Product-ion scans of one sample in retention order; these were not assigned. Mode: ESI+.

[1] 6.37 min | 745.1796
117.0588 / 21 | 194.9803 / 12 | 214.9441 / 17 | 228.9620 / 29 | 233.1586 / 17 | 270.9580 / 14 | 352.9612 / 12 | 416.9322 / 11 | 447.2854 / 13 | 496.8270 / 12 | 554.3664 / 12 | 641.4396 / 11 | 670.4604 / 12 | 724.9926 / 17 | 725.2422 / 11 | 725.4913 / 12 | 743.4873 / 16 | 745.1794 / 1000

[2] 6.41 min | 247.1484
80.9072 / 46 | 83.0201 / 42 | 98.0238 / 67 | 104.9555 / 53 | 107.0244 / 118 | 124.0537 / 1000 | 125.0547 / 48 | 148.0580 / 254 | 165.0837 / 78

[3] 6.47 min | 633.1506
223.0426 / 16 | 224.0429 / 14 | 225.0252 / 16 | 225.0378 / 16 | 226.0249 / 8 | 227.0182 / 9 | 268.9804 / 8 | 284.9949 / 23 | 285.9944 / 12 | 286.9930 / 14 | 299.0432 / 16 | 300.0490 / 15 | 301.0470 / 19 | 355.0580 / 27 | 356.0587 / 22 | 357.0579 / 41 | 358.0582 / 14 | 633.1500 / 1000

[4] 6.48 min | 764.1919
228.9628 / 112 | 519.2579 / 59 | 633.1491 / 97 | 635.1499 / 45 | 685.4319 / 82 | 725.4822 / 63 | 744.8457 / 417 | 745.1779 / 459 | 745.5154 / 352 | 745.8478 / 108 | 746.1824 / 81 | 751.2504 / 46 | 761.5050 / 157 | 761.7618 / 282 | 762.0135 / 247 | 762.2640 / 177 | 762.5077 / 85 | 764.1910 / 1000

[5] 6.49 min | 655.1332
104.9555 / 83 | 136.9695 / 134 | 210.9972 / 481 | 285.0231 / 181 | 355.0605 / 108 | 433.0705 / 96 | 467.0956 / 1000 | 468.0960 / 468 | 469.0947 / 314 | 519.2664 / 149 | 541.1178 / 579 | 542.1192 / 356 | 543.1154 / 203 | 544.1132 / 139 | 615.1376 / 213 | 616.1402 / 129 | 617.1351 / 124 | 655.1324 / 185

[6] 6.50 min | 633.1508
223.0416 / 23 | 224.0437 / 13 | 225.0356 / 13 | 226.0244 / 7 | 227.0184 / 9 | 266.9821 / 7 | 284.9962 / 20 | 285.9932 / 11 | 286.9930 / 17 | 299.0488 / 18 | 300.0487 / 13 | 301.0455 / 22 | 355.0580 / 20 | 356.0592 / 26 | 357.0569 / 51 | 358.0569 / 14 | 361.0168 / 12 | 633.1501 / 1000

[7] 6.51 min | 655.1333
136.9694 / 207 | 210.9974 / 686 | 211.9982 / 85 | 212.9946 / 94 | 285.0229 / 233 | 355.0598 / 90 | 359.0456 / 100 | 467.0963 / 1000 | 468.0956 / 458 | 469.0958 / 292 | 541.1177 / 824 | 542.1184 / 423 | 543.1174 / 323 | 544.1174 / 133 | 615.1415 / 329 | 616.1377 / 140 | 617.1359 / 101 | 655.1339 / 206

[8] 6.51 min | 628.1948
73.0047 / 91 | 167.0286 / 84 | 223.0428 / 528 | 224.0436 / 133 | 225.0223 / 330 | 266.9816 / 131 | 281.0350 / 144 | 284.9941 / 454 | 285.9936 / 135 | 299.0471 / 576 | 300.0476 / 144 | 301.0459 / 97 | 355.0593 / 1000 | 356.0598 / 407 | 357.0564 / 197 | 359.0181 / 246 | 360.0171 / 104 | 371.0906 / 123

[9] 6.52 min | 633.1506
223.0432 / 36 | 224.0438 / 13 | 225.0246 / 22 | 226.0245 / 15 | 227.0184 / 14 | 284.9948 / 30 | 285.9964 / 17 | 286.9924 / 25 | 299.0475 / 32 | 300.0477 / 19 | 301.0443 / 33 | 355.0594 / 35 | 356.0588 / 32 | 357.0579 / 66 | 358.0575 / 23 | 359.0183 / 12 | 361.0157 / 22 | 633.1497 / 1000

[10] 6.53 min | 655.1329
136.9697 / 210 | 210.9976 / 610 | 211.9987 / 88 | 285.0226 / 219 | 287.0188 / 66 | 359.0446 / 106 | 467.0967 / 1000 | 468.0971 / 486 | 469.0950 / 284 | 470.0955 / 81 | 541.1175 / 778 | 542.1185 / 455 | 543.1180 / 270 | 544.1154 / 106 | 615.1372 / 236 | 616.1376 / 136 | 617.1380 / 115 | 655.1323 / 150

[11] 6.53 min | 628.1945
73.0045 / 107 | 223.0427 / 564 | 224.0431 / 121 | 225.0224 / 346 | 266.9820 / 141 | 281.0349 / 138 | 284.9944 / 487 | 285.9942 / 135 | 299.0471 / 542 | 300.0477 / 162 | 301.0457 / 94 | 355.0584 / 1000 | 356.0597 / 403 | 357.0569 / 236 | 359.0174 / 271 | 360.0183 / 107 | 371.0909 / 131 | 429.0808 / 81

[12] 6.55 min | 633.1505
223.0424 / 47 | 224.0437 / 22 | 225.0253 / 36 | 226.0242 / 17 | 227.0197 / 15 | 284.9941 / 32 | 285.9950 / 22 | 286.9912 / 35 | 299.0482 / 36 | 300.0471 / 26 | 301.0454 / 38 | 355.0577 / 40 | 356.0592 / 43 | 357.0579 / 76 | 358.0573 / 18 | 361.0161 / 23 | 373.0866 / 14 | 633.1497 / 1000

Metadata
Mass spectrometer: impact HD
Study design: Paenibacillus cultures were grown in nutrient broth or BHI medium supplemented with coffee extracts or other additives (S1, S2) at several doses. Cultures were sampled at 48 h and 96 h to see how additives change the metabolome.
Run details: run type: blank
Dataset: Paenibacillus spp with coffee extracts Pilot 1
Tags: Paenibacillus, Coffee
